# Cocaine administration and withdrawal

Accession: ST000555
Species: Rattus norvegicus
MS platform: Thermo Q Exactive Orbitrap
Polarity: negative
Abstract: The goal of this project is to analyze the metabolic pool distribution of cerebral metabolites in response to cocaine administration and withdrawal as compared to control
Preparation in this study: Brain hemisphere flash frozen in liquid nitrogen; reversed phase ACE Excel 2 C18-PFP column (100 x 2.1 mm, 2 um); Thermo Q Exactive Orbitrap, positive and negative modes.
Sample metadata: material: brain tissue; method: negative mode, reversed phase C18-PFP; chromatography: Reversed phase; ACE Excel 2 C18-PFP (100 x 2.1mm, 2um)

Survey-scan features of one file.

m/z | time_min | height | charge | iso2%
869.8 | 6.04 | 1.2e4 | - | -
956.4 | 6.04 | 1.2e4 | 1 | -
792.7 | 6.04 | 1.1e4 | 1 | -
985.8 | 6.04 | 1.0e4 | - | -
855.6 | 6.04 | 1.0e4 | - | -
196.9 | 6.04 | 9.5e3 | - | -
881.7 | 6.04 | 7.9e3 | - | -
967.2 | 6.05 | 1.7e4 | 1 | -
846.7 | 6.05 | 1.4e4 | - | -
963.8 | 6.05 | 1.3e4 | - | -
809.7 | 6.05 | 1.2e4 | - | -
363.4 | 6.05 | 7.6e3 | - | -
751.9 | 6.05 | 6.6e3 | - | -
325.4 | 6.05 | 3.4e4 | 1 | -
807.5 | 6.05 | 3.0e4 | 1 | -
914.6 | 6.05 | 2.4e4 | - | -
311.3 | 6.05 | 2.3e4 | - | -
537.6 | 6.05 | 1.8e4 | 1 | -
942.4 | 6.05 | 1.5e4 | - | -
872.5 | 6.05 | 1.5e4 | - | -
943.8 | 6.05 | 1.4e4 | - | -
691.0 | 6.05 | 1.1e4 | - | -
763.5 | 6.05 | 1.1e4 | - | -
962.3 | 6.05 | 9.9e3 | - | -
973.4 | 6.05 | 9.4e3 | - | -
820.0 | 6.05 | 8.4e3 | - | -
407.0 | 6.05 | 6.9e3 | - | -
507.7 | 6.05 | 6.8e3 | - | -
680.7 | 6.05 | 6.4e3 | - | -
549.5 | 6.05 | 6.0e3 | - | -
361.4 | 6.05 | 5.7e3 | - | -
999.2 | 6.05 | 5.7e3 | - | -
971.9 | 6.06 | 1.9e4 | - | -
851.5 | 6.06 | 1.8e4 | - | -
402.6 | 6.06 | 1.7e4 | - | -
343.3 | 6.06 | 1.7e4 | - | -
435.1 | 6.06 | 1.4e4 | 1 | -
992.4 | 6.06 | 1.4e4 | - | -
871.4 | 6.06 | 1.3e4 | - | -
250.3 | 6.06 | 1.2e4 | - | -
801.2 | 6.06 | 9.2e3 | - | -
796.3 | 6.06 | 8.0e3 | 1 | -
686.4 | 6.06 | 6.2e3 | - | -
447.4 | 6.07 | 3.1e4 | 1 | -
955.5 | 6.07 | 1.8e4 | - | -
918.3 | 6.07 | 1.7e4 | 1 | -
353.4 | 6.07 | 1.3e4 | - | -
986.7 | 6.07 | 1.2e4 | - | -
813.6 | 6.07 | 1.0e4 | - | -
948.0 | 6.07 | 8.4e3 | - | -
776.8 | 6.07 | 6.4e3 | - | -
849.0 | 6.08 | 1.7e4 | - | -
941.5 | 6.08 | 1.6e4 | - | -
986.1 | 6.08 | 1.2e4 | - | -
229.0 | 6.08 | 1.1e4 | - | -
434.5 | 6.08 | 8.6e3 | - | -
151.1 | 6.08 | 5.9e3 | - | -
215.1 | 6.08 | 5.5e3 | - | -
915.3 | 6.08 | 2.4e4 | - | -
913.3 | 6.08 | 2.4e4 | - | -
899.3 | 6.08 | 2.1e4 | - | -
267.3 | 6.08 | 2.0e4 | - | -
945.6 | 6.08 | 1.7e4 | - | -
826.4 | 6.08 | 1.0e4 | - | -
535.8 | 6.08 | 8.5e3 | - | -
921.4 | 6.08 | 7.6e3 | - | -
951.7 | 6.08 | 7.5e3 | - | -
856.7 | 6.08 | 7.4e3 | - | -
772.5 | 6.08 | 7.1e3 | - | -
712.8 | 6.08 | 6.7e3 | - | -
109.1 | 6.08 | 5.7e3 | - | -
740.6 | 6.09 | 1.8e4 | - | -
978.7 | 6.09 | 1.5e4 | - | -
650.8 | 6.09 | 1.4e4 | - | -
923.3 | 6.09 | 1.2e4 | - | -
784.7 | 6.09 | 1.0e4 | - | -
868.5 | 6.09 | 7.5e3 | - | -
520.6 | 6.09 | 6.5e3 | - | -
278.5 | 6.09 | 6.0e3 | - | -
778.5 | 6.09 | 5.9e3 | - | -
351.3 | 6.10 | 2.1e4 | - | -
953.4 | 6.10 | 2.0e4 | 1 | -
971.4 | 6.10 | 1.9e4 | - | -
527.4 | 6.10 | 1.9e4 | 1 | -
927.8 | 6.10 | 1.8e4 | - | -
908.2 | 6.10 | 1.4e4 | - | -
966.9 | 6.10 | 1.3e4 | - | -
714.6 | 6.10 | 1.3e4 | - | -
480.4 | 6.10 | 1.1e4 | - | -
533.6 | 6.10 | 1.1e4 | - | -
934.5 | 6.10 | 9.7e3 | - | -
931.5 | 6.10 | 9.6e3 | 1 | -
845.5 | 6.10 | 9.6e3 | - | -
881.3 | 6.10 | 8.5e3 | - | -
322.4 | 6.10 | 8.5e3 | - | -
798.3 | 6.10 | 8.4e3 | - | -
619.5 | 6.10 | 5.7e3 | - | -
882.5 | 6.11 | 1.7e4 | - | -
949.8 | 6.11 | 1.2e4 | - | -
791.8 | 6.11 | 1.2e4 | - | -
